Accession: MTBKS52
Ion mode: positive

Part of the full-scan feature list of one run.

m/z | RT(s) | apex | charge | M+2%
153.958 | 856 | 6.1e0 | - | -
543.198 | 856 | 6.1e0 | - | -
111.084 | 856 | 3.0e0 | - | -
271.098 | 857 | 1.3e1 | - | -
144.980 | 857 | 1.3e1 | - | -
658.539 | 857 | 8.1e0 | - | -
154.965 | 857 | 7.1e0 | - | -
578.571 | 858 | 1.2e1 | - | -
112.099 | 858 | 5.1e0 | - | -
271.101 | 860 | 1.3e1 | - | -
570.475 | 860 | 1.4e1 | - | -
291.616 | 860 | 6.1e0 | - | -
195.997 | 860 | 3.0e0 | - | -
452.407 | 861 | 1.0e1 | - | -
537.201 | 861 | 5.1e0 | - | -
101.074 | 861 | 1.7e1 | - | -
140.471 | 861 | 4.7e0 | - | -
311.267 | 862 | 3.0e1 | - | -
614.499 | 862 | 1.2e1 | - | -
146.982 | 862 | 6.1e0 | - | -
286.914 | 862 | 1.5e1 | - | -
658.510 | 862 | 5.9e0 | - | -
113.518 | 862 | 5.1e0 | - | -
270.610 | 862 | 5.1e0 | - | -
467.273 | 863 | 1.6e1 | - | -
707.522 | 863 | 7.1e0 | - | -
102.132 | 864 | 1.0e1 | - | -
640.127 | 864 | 5.1e0 | - | -
468.477 | 864 | 5.1e0 | - | -
291.620 | 864 | 4.1e0 | - | -
101.964 | 865 | 8.1e0 | - | -
112.519 | 865 | 3.4e1 | - | -
483.270 | 865 | 1.1e1 | - | -
576.548 | 865 | 5.1e0 | - | -
466.270 | 866 | 3.0e1 | - | -
241.892 | 866 | 2.8e1 | - | -
285.925 | 866 | 8.1e0 | - | -
518.488 | 866 | 6.1e0 | - | -
223.989 | 867 | 2.1e1 | - | -
124.962 | 867 | 7.1e0 | - | -
453.807 | 867 | 6.1e0 | - | -
138.974 | 867 | 1.2e1 | - | -
608.613 | 867 | 5.1e0 | - | -
543.208 | 868 | 1.1e1 | - | -
498.515 | 868 | 6.4e0 | - | -
541.214 | 869 | 2.5e1 | - | -
391.816 | 869 | 4.1e0 | - | -
245.882 | 869 | 2.5e1 | - | -
101.071 | 869 | 2.2e1 | - | -
483.282 | 869 | 1.2e1 | - | -
639.151 | 869 | 1.1e1 | - | -
182.196 | 869 | 9.4e0 | - | -
632.618 | 869 | 7.1e0 | - | -
128.959 | 869 | 7.1e0 | - | -
746.571 | 869 | 6.1e0 | - | -
186.984 | 870 | 3.5e1 | - | -
141.989 | 870 | 3.2e1 | - | -
311.267 | 870 | 2.9e1 | - | -
165.991 | 870 | 1.3e1 | - | -
562.547 | 870 | 8.1e0 | - | -
582.593 | 870 | 7.1e0 | - | -
161.976 | 870 | 5.1e0 | - | -
113.018 | 870 | 3.5e1 | - | -
508.509 | 870 | 9.9e0 | - | -
224.991 | 870 | 7.1e0 | - | -
153.972 | 870 | 7.1e0 | - | -
112.522 | 871 | 2.8e1 | - | -
648.659 | 871 | 8.1e0 | - | -
548.550 | 871 | 6.1e0 | - | -
574.538 | 871 | 6.1e0 | - | -
245.887 | 871 | 2.6e1 | - | -
101.076 | 871 | 1.8e1 | - | -
291.627 | 871 | 6.1e0 | - | -
101.509 | 872 | 1.2e1 | - | -
522.529 | 872 | 6.1e0 | - | -
138.993 | 872 | 5.1e0 | - | -
182.970 | 873 | 3.7e1 | - | -
286.906 | 873 | 1.3e1 | - | -
137.971 | 873 | 8.5e0 | - | -
543.221 | 873 | 8.1e0 | - | -
100.960 | 873 | 6.1e0 | - | -
142.994 | 873 | 1.8e1 | - | -
114.016 | 873 | 9.8e0 | - | -
246.883 | 873 | 6.1e0 | - | -
291.895 | 873 | 5.1e0 | - | -
109.516 | 873 | 3.0e0 | - | -
311.269 | 874 | 2.3e1 | - | -
115.966 | 874 | 2.2e1 | - | -
285.911 | 874 | 8.1e0 | - | -
182.964 | 875 | 3.3e1 | - | -
165.987 | 875 | 1.4e1 | - | -
539.200 | 876 | 3.5e1 | - | -
466.269 | 876 | 2.9e1 | - | -
117.965 | 876 | 8.1e0 | - | -
257.282 | 876 | 6.1e0 | - | -
112.968 | 876 | 6.1e0 | - | -
256.923 | 877 | 1.4e1 | - | -
186.979 | 877 | 3.6e1 | - | -
241.890 | 878 | 2.2e1 | - | -
590.560 | 878 | 8.1e0 | - | -
522.486 | 878 | 1.0e1 | - | -
737.377 | 878 | 7.1e0 | - | -
540.551 | 878 | 7.1e0 | - | -
101.964 | 878 | 6.1e0 | - | -
338.338 | 879 | 1.3e1 | - | -
270.105 | 880 | 2.2e1 | - | -
102.128 | 880 | 1.2e1 | - | -
550.540 | 880 | 1.1e1 | - | -
542.516 | 880 | 8.7e0 | - | -
506.260 | 880 | 1.3e1 | - | -
388.149 | 880 | 1.1e1 | - | -
543.219 | 880 | 8.1e0 | - | -
616.584 | 880 | 8.1e0 | - | -
687.118 | 880 | 7.1e0 | - | -
113.018 | 881 | 3.4e1 | - | -
507.270 | 881 | 1.9e1 | - | -
391.283 | 882 | 5.1e0 | - | -
113.519 | 882 | 5.1e0 | - | -
487.360 | 882 | 5.0e0 | - | -
245.887 | 883 | 3.2e1 | - | -
113.016 | 883 | 2.4e1 | - | -
604.591 | 883 | 1.1e1 | - | -
295.912 | 883 | 3.0e0 | - | -
539.198 | 884 | 3.0e1 | - | -
101.073 | 884 | 2.4e1 | - | -
101.512 | 884 | 9.5e0 | - | -
535.538 | 884 | 7.1e0 | - | -
303.008 | 884 | 4.1e0 | - | -
112.974 | 884 | 4.0e0 | - | -
505.258 | 884 | 2.8e1 | - | -
541.208 | 884 | 2.3e1 | - | -
536.529 | 884 | 1.4e1 | - | -
147.952 | 884 | 9.8e0 | - | -
284.924 | 885 | 3.3e1 | - | -
142.992 | 885 | 2.4e1 | - | -
484.488 | 885 | 6.1e0 | - | -
339.356 | 885 | 5.1e0 | - | -
506.469 | 885 | 1.2e1 | - | -
167.992 | 885 | 9.1e0 | - | -
183.962 | 886 | 5.1e0 | - | -
555.564 | 886 | 7.1e0 | - | -
285.921 | 887 | 9.1e0 | - | -
483.282 | 887 | 6.1e0 | - | -
223.990 | 887 | 3.1e1 | - | -
549.540 | 887 | 1.0e1 | - | -
146.982 | 887 | 9.9e0 | - | -
624.662 | 887 | 8.1e0 | - | -
654.342 | 887 | 6.2e0 | - | -
311.263 | 888 | 2.1e1 | - | -
524.526 | 888 | 1.6e1 | - | -
449.269 | 888 | 1.5e1 | - | -
102.127 | 888 | 1.2e1 | - | -
505.268 | 888 | 2.5e1 | - | -
165.993 | 888 | 1.5e1 | - | -
141.962 | 889 | 2.4e1 | - | -
314.286 | 889 | 1.4e1 | - | -
631.611 | 889 | 5.1e0 | - | -
507.282 | 890 | 1.2e1 | - | -
646.639 | 890 | 1.1e1 | - | -
634.631 | 890 | 1.4e1 | - | -
470.466 | 890 | 6.1e0 | - | -
651.721 | 890 | 5.1e0 | - | -
158.967 | 891 | 1.5e1 | - | -
506.481 | 891 | 1.3e1 | - | -
302.985 | 891 | 1.2e1 | - | -
145.958 | 891 | 2.9e1 | - | -
142.995 | 891 | 2.3e1 | - | -
520.500 | 891 | 2.0e1 | - | -
526.536 | 891 | 1.2e1 | - | -
494.477 | 892 | 1.7e1 | - | -
560.529 | 892 | 1.3e1 | - | -
537.536 | 892 | 8.1e0 | - | -
546.529 | 892 | 8.1e0 | - | -
686.671 | 892 | 6.4e0 | - | -
618.608 | 892 | 1.4e1 | - | -
485.299 | 892 | 1.2e1 | - | -
632.613 | 892 | 1.1e1 | - | -
128.950 | 892 | 6.1e0 | - | -
313.914 | 893 | 1.5e1 | - | -
620.611 | 893 | 1.5e1 | - | -
467.278 | 893 | 1.3e1 | - | -
538.550 | 894 | 1.4e1 | - | -
576.539 | 894 | 1.1e1 | - | -
113.971 | 894 | 1.1e1 | - | -
391.833 | 894 | 7.9e0 | - | -
500.529 | 894 | 7.1e0 | - | -
101.962 | 894 | 7.1e0 | - | -
283.273 | 894 | 6.1e0 | - | -
138.976 | 894 | 1.5e1 | - | -
111.591 | 894 | 5.9e0 | - | -
111.116 | 894 | 3.0e0 | - | -
505.262 | 895 | 2.9e1 | - | -
244.895 | 895 | 2.1e1 | - | -
496.499 | 895 | 1.3e1 | - | -
636.648 | 895 | 1.7e1 | - | -
492.456 | 895 | 1.2e1 | - | -
541.201 | 896 | 2.2e1 | - | -
608.618 | 896 | 1.8e1 | - | -
110.019 | 896 | 1.7e1 | - | -
664.667 | 896 | 9.1e0 | - | -
